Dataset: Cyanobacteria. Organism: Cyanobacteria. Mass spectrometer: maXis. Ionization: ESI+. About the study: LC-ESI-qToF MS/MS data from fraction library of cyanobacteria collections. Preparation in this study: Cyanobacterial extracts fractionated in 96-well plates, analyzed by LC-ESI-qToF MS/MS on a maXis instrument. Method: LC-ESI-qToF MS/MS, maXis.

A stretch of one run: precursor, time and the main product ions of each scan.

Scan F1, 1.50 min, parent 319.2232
86.969 8
135.051 7
162.973 100
180.984 20
221.945 7
240.987 73
249.002 8
258.958 7
259.005 8
316.245 8

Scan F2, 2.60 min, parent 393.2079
141.091 8
149.026 10
165.023 8
209.110 18
219.043 8
257.100 8
275.084 8
293.900 8
332.261 8
393.209 100

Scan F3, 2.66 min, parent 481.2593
139.074 8
178.919 8
230.968 8
250.102 9
267.085 8
277.990 9
393.437 9
399.942 9
479.251 8
481.261 100

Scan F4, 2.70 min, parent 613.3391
159.007 7
224.046 7
248.082 7
265.056 7
413.848 7
421.156 8
440.171 7
494.099 6
611.370 14
613.338 100

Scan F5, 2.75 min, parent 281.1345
138.074 9
138.997 6
178.118 11
182.095 7
205.130 100
206.136 10
249.090 7
249.111 7
279.153 9
281.138 13

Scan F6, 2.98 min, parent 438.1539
177.116 8
205.130 7
251.125 22
327.115 8
337.110 7
350.112 11
361.156 9
435.232 9
436.246 9
438.155 100

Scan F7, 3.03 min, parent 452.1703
196.044 4
211.093 6
264.067 6
282.081 5
287.122 5
297.111 5
434.166 5
449.337 5
450.154 6
452.171 100

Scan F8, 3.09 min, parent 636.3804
142.124 4
196.171 4
224.163 6
235.067 4
255.085 34
382.184 11
495.271 5
633.364 4
634.363 4
636.383 100

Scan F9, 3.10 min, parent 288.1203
121.065 17
143.084 11
159.114 16
210.109 12
211.112 14
245.157 15
248.145 11
249.080 14
286.312 18
288.120 100

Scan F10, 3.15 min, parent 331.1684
112.073 15
140.052 11
144.102 11
146.118 16
157.100 11
172.079 17
199.093 9
271.147 17
329.171 18
331.169 100

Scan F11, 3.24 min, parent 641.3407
292.186 9
406.215 8
420.235 37
421.238 10
533.319 12
534.330 6
547.333 20
638.376 11
639.376 17
641.345 100

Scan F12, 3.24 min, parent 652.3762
224.165 26
255.081 42
271.080 28
273.094 19
409.219 24
591.347 21
593.366 26
611.376 22
650.398 25
652.378 100

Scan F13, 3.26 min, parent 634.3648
196.172 17
224.164 26
253.068 39
255.085 24
355.257 15
358.184 18
377.247 12
380.175 12
382.185 33
634.366 100

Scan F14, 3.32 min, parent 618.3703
154.084 18
224.164 51
237.072 75
278.174 20
342.187 29
343.196 26
362.132 18
525.348 32
526.354 22
618.370 100

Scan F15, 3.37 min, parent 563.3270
100.112 6
109.104 7
203.113 7
292.188 12
340.157 6
406.218 12
436.231 33
437.229 12
508.613 7
563.328 100

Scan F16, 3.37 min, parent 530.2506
171.059 18
200.159 22
229.066 32
230.071 16
285.087 28
364.211 15
492.309 17
510.324 20
512.238 50
530.251 100

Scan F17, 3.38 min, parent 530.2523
229.063 14
285.089 7
399.161 6
484.246 10
509.318 9
510.331 6
512.241 18
513.246 6
527.326 5
530.253 100

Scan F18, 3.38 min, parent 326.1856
93.961 8
129.067 12
221.121 8
240.116 9
246.152 11
255.116 10
263.122 9
293.102 8
300.063 10
326.183 100

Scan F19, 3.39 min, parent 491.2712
146.113 9
292.186 19
293.191 8
364.172 14
365.179 9
419.290 11
420.288 8
457.261 8
475.320 14
491.270 100

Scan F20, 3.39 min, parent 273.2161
120.894 9
170.114 9
199.110 12
212.160 11
220.128 10
229.123 18
254.250 20
270.236 9
271.132 19
271.188 100

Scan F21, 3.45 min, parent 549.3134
279.157 23
280.159 4
292.188 7
309.208 3
404.210 3
406.259 14
408.262 3
422.212 6
547.299 5
549.315 100

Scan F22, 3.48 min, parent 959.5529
292.189 8
417.230 6
419.288 38
420.292 9
422.170 6
491.272 100
492.277 32
550.324 13
563.333 12
564.326 10

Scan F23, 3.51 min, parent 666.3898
224.164 27
232.134 13
253.065 14
377.239 19
392.220 14
392.249 13
398.172 12
407.657 14
664.406 14
666.392 100

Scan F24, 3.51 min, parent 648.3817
142.120 29
224.164 52
265.143 33
271.077 56
344.170 28
380.180 34
392.241 31
398.184 32
589.338 31
648.383 100

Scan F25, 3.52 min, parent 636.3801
196.169 23
224.164 47
253.069 26
255.084 60
355.261 19
377.239 15
382.185 39
495.269 13
634.366 72
636.381 100

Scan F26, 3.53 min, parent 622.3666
156.138 22
239.087 39
241.066 53
326.160 48
355.258 20
366.188 34
368.164 58
619.371 23
620.389 66
622.367 100

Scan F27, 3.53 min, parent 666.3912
210.146 21
253.070 17
271.079 73
279.127 19
282.091 18
355.254 19
377.240 18
384.166 32
663.391 16
666.394 100

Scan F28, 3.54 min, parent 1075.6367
406.254 16
407.259 7
533.323 9
534.314 6
549.314 100
550.318 39
551.252 7
551.318 13
563.327 13
564.333 7

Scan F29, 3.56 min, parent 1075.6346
406.256 28
407.258 21
533.322 26
549.316 100
550.317 44
551.261 15
551.303 24
563.330 24
564.333 17
622.367 34

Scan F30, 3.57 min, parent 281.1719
121.062 40
166.097 27
167.100 11
194.127 15
205.133 19
207.097 45
221.114 11
235.131 94
263.158 29
281.173 100

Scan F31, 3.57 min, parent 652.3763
256.082 12
269.063 14
271.079 24
355.254 12
393.247 16
398.178 17
519.366 12
649.390 25
650.394 29
652.376 100

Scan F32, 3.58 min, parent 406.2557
135.085 9
148.047 9
150.955 9
165.044 9
185.051 9
209.058 9
246.908 10
301.099 12
336.081 9
406.256 100

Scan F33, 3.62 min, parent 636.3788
224.164 26
237.072 14
246.139 12
255.084 36
256.086 9
279.130 10
297.135 16
382.186 12
634.363 21
636.380 100

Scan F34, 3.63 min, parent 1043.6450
406.214 7
515.307 9
516.306 4
531.306 11
532.311 3
533.319 100
534.320 38
535.320 8
536.344 3
622.368 3

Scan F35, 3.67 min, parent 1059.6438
406.220 8
406.255 4
407.254 3
531.301 5
533.319 100
534.323 32
535.326 6
547.253 5
549.312 12
550.309 7

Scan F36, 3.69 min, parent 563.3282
218.087 10
218.130 10
229.080 24
303.155 100
304.155 20
305.168 32
308.258 17
406.256 27
436.232 10
563.329 48

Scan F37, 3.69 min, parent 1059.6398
406.225 4
531.303 9
532.308 2
533.319 100
534.323 30
535.323 8
549.313 12
550.306 4
636.370 3
807.467 2

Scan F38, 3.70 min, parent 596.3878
142.121 45
185.149 25
210.151 27
224.164 100
225.164 23
312.179 21
324.179 74
325.182 20
326.197 49
327.197 24

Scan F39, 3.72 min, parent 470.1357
200.039 6
236.039 12
237.037 8
282.070 6
355.150 6
436.176 17
437.182 9
467.189 6
468.056 7
470.137 100

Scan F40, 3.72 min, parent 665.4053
143.003 6
229.074 11
231.053 5
257.110 7
271.082 9
341.199 6
399.699 6
447.361 5
635.301 5
665.407 100

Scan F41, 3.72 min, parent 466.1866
197.085 13
228.065 14
248.067 14
264.066 14
265.084 11
319.816 11
350.099 15
362.102 16
420.136 13
466.186 100

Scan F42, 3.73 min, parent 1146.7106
383.189 3
487.209 3
533.317 6
534.314 4
536.361 3
622.383 3
634.388 3
636.383 100
637.387 47
638.391 12

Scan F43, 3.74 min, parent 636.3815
142.124 2
224.163 8
255.083 26
256.087 3
377.238 2
382.183 10
383.188 4
495.267 4
634.368 5
636.383 100

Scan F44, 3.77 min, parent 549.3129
249.157 11
274.174 16
279.157 21
326.681 13
396.154 12
406.263 18
420.232 69
547.261 15
547.333 100
549.312 69

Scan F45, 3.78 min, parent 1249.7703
326.661 2
495.264 3
496.272 2
576.735 2
601.559 2
636.384 100
637.386 54
638.388 14
639.392 3
1067.021 2

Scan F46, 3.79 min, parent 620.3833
224.163 46
237.073 63
239.087 61
246.149 14
355.266 17
364.171 41
366.184 35
367.193 21
618.374 100
620.385 92

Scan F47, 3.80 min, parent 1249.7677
150.018 5
309.147 4
533.309 5
543.985 5
636.084 5
636.383 100
636.453 5
637.382 35
638.392 10
639.404 5

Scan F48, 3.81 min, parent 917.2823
470.138 100
471.140 23
472.135 33
473.139 6
474.132 3
533.321 1

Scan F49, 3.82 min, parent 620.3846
142.123 22
224.166 31
225.167 41
237.073 66
239.090 56
355.262 16
364.168 23
366.188 40
618.370 100
620.386 92

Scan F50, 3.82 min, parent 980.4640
470.137 100
471.138 17
472.135 36
473.138 8
531.306 8
533.318 66
534.321 17
536.366 94
537.367 29
538.368 6

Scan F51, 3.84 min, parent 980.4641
406.219 8
470.138 100
471.141 27
472.138 34
473.140 9
533.321 53
534.326 13
536.367 31
537.370 14
636.386 5

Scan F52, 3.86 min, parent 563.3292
178.047 16
207.098 17
274.176 17
281.174 17
404.208 20
436.228 21
503.309 19
531.313 17
561.315 17
563.330 100

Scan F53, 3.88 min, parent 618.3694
142.121 14
210.149 10
224.163 33
225.167 24
237.073 21
239.088 20
342.186 10
364.172 13
366.189 15
618.372 100

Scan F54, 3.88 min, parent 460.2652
148.072 18
232.165 24
248.161 12
251.066 12
322.141 12
427.269 100
428.276 23
429.272 12
458.297 20
460.261 11

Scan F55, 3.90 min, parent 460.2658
148.073 18
232.165 20
263.184 7
396.253 12
397.259 8
412.246 12
427.270 100
428.272 41
458.292 10
460.267 10

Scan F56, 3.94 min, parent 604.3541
142.127 21
210.148 21
223.055 33
224.165 100
225.073 14
225.170 15
350.149 15
365.156 17
492.261 14
604.357 64

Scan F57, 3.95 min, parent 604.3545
210.149 27
223.056 13
224.164 100
225.076 10
225.170 24
237.071 10
350.160 18
365.160 17
602.377 15
604.357 56

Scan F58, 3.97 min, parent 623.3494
224.164 17
239.090 33
240.092 13
353.208 15
365.154 9
366.184 13
383.168 25
620.386 90
621.390 42
623.350 100

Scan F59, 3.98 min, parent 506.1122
196.041 8
229.062 8
264.066 10
265.069 10
470.137 100
471.142 46
472.133 50
473.133 16
474.139 9
506.116 24

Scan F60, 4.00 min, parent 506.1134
236.033 5
264.066 5
266.045 5
282.078 5
434.159 4
470.138 100
471.144 37
472.135 41
473.139 7
506.113 50

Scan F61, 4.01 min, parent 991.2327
470.137 100
471.140 24
472.136 29
473.135 14
474.134 6
506.114 82
507.114 19
508.112 59
509.116 10
510.107 7

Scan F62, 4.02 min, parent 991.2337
470.137 100
471.138 22
472.134 41
473.134 9
474.136 6
506.115 80
507.114 29
508.111 69
509.116 9
510.108 16

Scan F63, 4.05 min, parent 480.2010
150.035 11
178.033 12
196.042 44
214.053 37
224.074 21
242.085 68
260.095 13
364.115 8
412.072 13
480.202 100

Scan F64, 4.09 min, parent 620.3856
224.164 9
237.073 8
239.089 39
240.092 4
352.174 3
364.173 5
366.189 13
367.192 5
618.372 35
620.388 100

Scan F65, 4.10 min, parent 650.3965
255.085 73
301.171 36
368.168 38
382.187 35
409.221 50
519.276 45
573.341 44
591.347 39
606.371 29
650.396 100

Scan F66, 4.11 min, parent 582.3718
98.070 9
142.121 12
155.072 14
267.189 9
282.171 26
310.164 100
311.168 27
366.124 9
423.249 11
520.231 10

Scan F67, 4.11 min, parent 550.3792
155.068 16
168.098 17
250.142 18
268.152 15
323.102 44
512.072 11
547.201 16
547.299 12
548.208 13
550.383 100

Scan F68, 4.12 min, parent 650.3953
210.148 23
224.163 22
227.090 21
255.083 69
355.262 20
368.173 28
382.186 36
409.220 21
591.344 19
650.398 100

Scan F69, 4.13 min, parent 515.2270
137.096 12
143.086 10
242.175 24
249.086 11
293.053 15
295.053 11
333.680 16
475.189 11
494.323 12
515.229 100

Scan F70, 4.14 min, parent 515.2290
180.942 9
214.180 22
293.056 73
339.193 9
388.216 11
390.230 15
438.237 9
494.331 14
497.862 9
515.230 100

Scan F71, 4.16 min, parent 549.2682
155.066 6
156.136 5
206.020 5
250.141 4
268.156 4
323.102 19
400.204 5
481.200 5
547.198 36
549.270 100

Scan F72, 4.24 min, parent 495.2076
140.056 9
166.033 10
183.057 8
184.041 32
223.177 17
320.161 9
329.163 9
411.109 8
477.196 9
495.206 100

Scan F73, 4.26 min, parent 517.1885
237.134 5
333.101 6
388.206 7
390.138 5
468.243 5
473.205 8
474.211 7
475.196 9
515.229 26
517.191 100

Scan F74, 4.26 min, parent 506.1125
206.023 9
264.066 19
315.153 8
434.161 10
470.137 100
471.138 19
472.131 30
473.142 9
502.724 9
506.112 36

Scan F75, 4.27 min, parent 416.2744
133.065 17
158.070 12
179.062 14
217.086 43
271.123 16
289.102 15
320.158 12
413.229 13
413.258 12
416.276 100

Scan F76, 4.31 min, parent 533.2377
290.116 4
306.087 4
363.223 3
385.183 3
447.172 4
487.257 4
505.238 4
530.262 4
531.287 3
533.239 100

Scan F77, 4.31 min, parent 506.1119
264.066 15
380.162 13
470.134 100
471.137 26
472.135 27
487.416 20
488.413 15
503.180 19
504.169 13
506.110 29

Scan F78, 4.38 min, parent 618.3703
196.168 3
224.164 10
237.072 27
238.078 5
239.089 9
355.261 5
364.170 10
366.187 4
616.356 11
618.373 100

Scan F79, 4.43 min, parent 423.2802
181.007 6
249.140 6
255.049 7
309.209 7
347.691 6
365.082 6
373.988 6
387.185 6
421.230 8
423.284 100

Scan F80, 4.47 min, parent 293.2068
119.083 10
147.118 11
149.095 11
151.072 11
217.156 12
273.184 11
275.193 10
291.191 33
291.268 11
293.208 100

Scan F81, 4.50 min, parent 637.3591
237.071 32
239.097 23
255.083 34
331.188 32
353.168 20
409.221 21
575.349 40
634.397 53
635.409 72
637.362 100

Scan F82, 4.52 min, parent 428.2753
201.072 37
214.083 21
312.190 13
313.200 23
314.205 18
328.183 12
330.198 12
354.204 12
410.269 14
428.277 100

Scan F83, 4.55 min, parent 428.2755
201.071 12
214.084 12
284.183 16
313.202 29
342.203 16
354.205 33
355.205 15
410.273 28
425.251 12
428.275 100

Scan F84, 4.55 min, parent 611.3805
239.094 47
257.104 96
275.117 73
307.157 59
308.165 22
312.180 22
324.177 41
325.165 100
343.178 38
344.185 20

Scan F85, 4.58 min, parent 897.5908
239.095 51
257.105 76
275.117 28
307.157 54
325.168 62
343.177 41
439.235 33
507.297 40
611.382 100
612.383 51

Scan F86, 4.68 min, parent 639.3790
224.162 20
237.073 19
255.082 13
257.110 16
325.162 13
353.167 11
364.171 21
382.181 18
636.381 100
637.377 38

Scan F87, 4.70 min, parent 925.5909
257.110 22
313.174 52
331.185 25
353.166 28
611.388 19
618.381 14
639.381 100
640.383 24
922.010 76
923.010 28

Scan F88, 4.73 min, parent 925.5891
257.108 18
307.155 15
313.169 18
536.368 15
611.385 15
639.379 52
640.384 18
641.388 16
922.011 100
923.010 45

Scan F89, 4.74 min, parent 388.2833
121.064 23
138.091 7
235.130 19
274.177 6
276.197 5
290.177 4
291.191 4
309.204 100
310.207 19
388.283 25

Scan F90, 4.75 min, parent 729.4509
235.130 12
309.203 100
310.204 14
383.219 64
384.218 9
385.220 15
441.286 16
443.241 84
444.242 28
458.282 11

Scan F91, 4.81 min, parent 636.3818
224.165 28
237.074 16
247.087 15
255.081 22
325.171 22
339.215 16
349.163 18
369.189 17
634.352 24
636.383 100

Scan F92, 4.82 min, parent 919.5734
211.065 39
229.076 62
307.158 39
325.167 52
331.155 55
347.155 46
349.170 100
479.263 34
633.367 71
634.363 31

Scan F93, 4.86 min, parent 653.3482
197.077 14
227.091 15
351.179 7
379.204 9
409.218 49
427.229 9
591.355 30
592.348 7
650.394 8
653.348 100

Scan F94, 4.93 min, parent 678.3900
224.163 24
246.115 15
280.145 19
297.092 45
378.184 16
395.255 15
424.195 26
618.374 100
619.380 24
678.394 65

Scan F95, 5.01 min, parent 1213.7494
314.189 3
337.162 3
364.195 3
477.256 3
579.090 3
618.371 100
619.375 37
620.370 13
620.455 3
621.381 4

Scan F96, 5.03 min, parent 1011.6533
364.166 9
384.249 10
416.291 11
477.253 10
591.345 14
618.372 100
619.375 44
620.376 18
653.347 20
654.352 7

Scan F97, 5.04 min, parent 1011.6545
365.173 9
384.253 9
416.274 12
478.262 9
591.350 9
618.373 100
619.372 34
620.371 11
653.350 21
654.348 13

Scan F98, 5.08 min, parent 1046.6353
164.929 3
353.127 3
416.278 100
417.281 27
418.282 6
419.186 4
471.216 4
479.177 3
618.371 5
653.346 14

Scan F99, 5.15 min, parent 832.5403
284.162 12
285.167 10
381.057 3
416.276 46
417.283 6
418.286 5
439.257 100
440.258 20
441.260 6
517.209 4

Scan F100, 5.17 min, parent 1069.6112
284.159 3
439.256 100
440.256 43
441.269 4
496.293 3
591.351 8
609.355 4
653.350 32
654.356 8
656.349 3

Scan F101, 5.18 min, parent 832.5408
149.061 3
256.162 4
284.162 8
285.166 4
416.275 38
417.276 8
439.255 100
440.260 34
441.260 5
479.860 3

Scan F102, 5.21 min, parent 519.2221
135.079 8
208.093 10
284.161 12
389.236 33
439.256 100
440.259 31
441.272 8
460.240 7
517.210 9
519.224 40

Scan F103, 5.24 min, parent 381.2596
107.051 11
188.817 9
195.908 11
245.987 10
250.862 10
275.205 14
347.012 10
352.219 13
355.181 11
381.261 100

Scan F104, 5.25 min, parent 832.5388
187.016 9
284.165 23
328.163 9
381.252 9
414.261 18
416.273 42
416.355 10
417.282 11
439.257 100
440.260 41

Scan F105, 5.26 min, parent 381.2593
128.073 5
143.082 5
157.108 5
185.079 5
241.194 6
267.150 7
310.175 7
355.153 5
361.246 7
381.262 100

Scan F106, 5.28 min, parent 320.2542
64.048 4
162.149 4
240.181 6
242.279 9
254.220 4
256.128 4
282.193 9
300.203 6
318.218 11
320.256 100

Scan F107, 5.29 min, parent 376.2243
141.022 12
142.991 9
177.092 10
191.030 9
219.040 12
221.034 14
275.120 10
280.214 11
374.260 37
376.225 100

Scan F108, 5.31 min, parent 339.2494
129.068 5
145.100 4
209.044 4
211.102 4
222.048 6
249.171 5
315.096 5
317.209 7
335.705 5
339.249 100

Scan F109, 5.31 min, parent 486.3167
136.103 9
142.121 9
157.125 9
187.081 11
242.088 14
299.085 10
310.029 9
325.680 11
354.231 10
486.317 100

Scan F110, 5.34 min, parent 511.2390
183.058 13
185.071 20
328.653 10
343.145 13
380.235 12
449.230 17
456.674 10
509.308 11
509.358 13
511.240 100

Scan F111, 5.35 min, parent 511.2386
196.168 8
200.167 6
272.063 8
282.127 12
316.082 8
387.147 6
397.143 7
508.112 8
509.298 10
511.240 100

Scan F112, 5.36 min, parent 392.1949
139.030 14
140.054 11
175.007 13
188.054 17
272.147 9
349.110 8
370.651 9
377.174 8
390.260 9
392.194 100

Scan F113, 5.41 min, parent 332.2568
105.072 14
109.064 7
119.082 7
148.079 8
165.051 15
224.162 12
245.110 9
300.232 100
301.233 22
332.254 24

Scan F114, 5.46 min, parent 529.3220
330.163 14
348.170 28
358.234 12
402.221 100
418.195 16
447.203 13
487.220 20
488.216 32
489.231 74
529.327 49

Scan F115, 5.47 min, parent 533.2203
348.172 4
402.219 19
403.220 6
418.194 4
446.188 4
487.218 3
488.219 3
489.230 12
531.207 25
533.222 100

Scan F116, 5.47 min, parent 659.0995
193.992 12
264.064 13
380.067 12
382.060 13
452.125 100
453.129 17
454.128 51
455.124 17
623.127 22
659.105 89

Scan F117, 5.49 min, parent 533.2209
348.171 5
402.219 14
403.220 4
446.189 4
455.244 2
487.215 4
489.232 11
490.236 2
531.208 31
533.223 100

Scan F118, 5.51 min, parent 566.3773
168.106 8
196.131 19
198.109 9
210.148 100
211.151 26
212.150 11
224.163 13
433.366 8
518.352 9
564.361 13
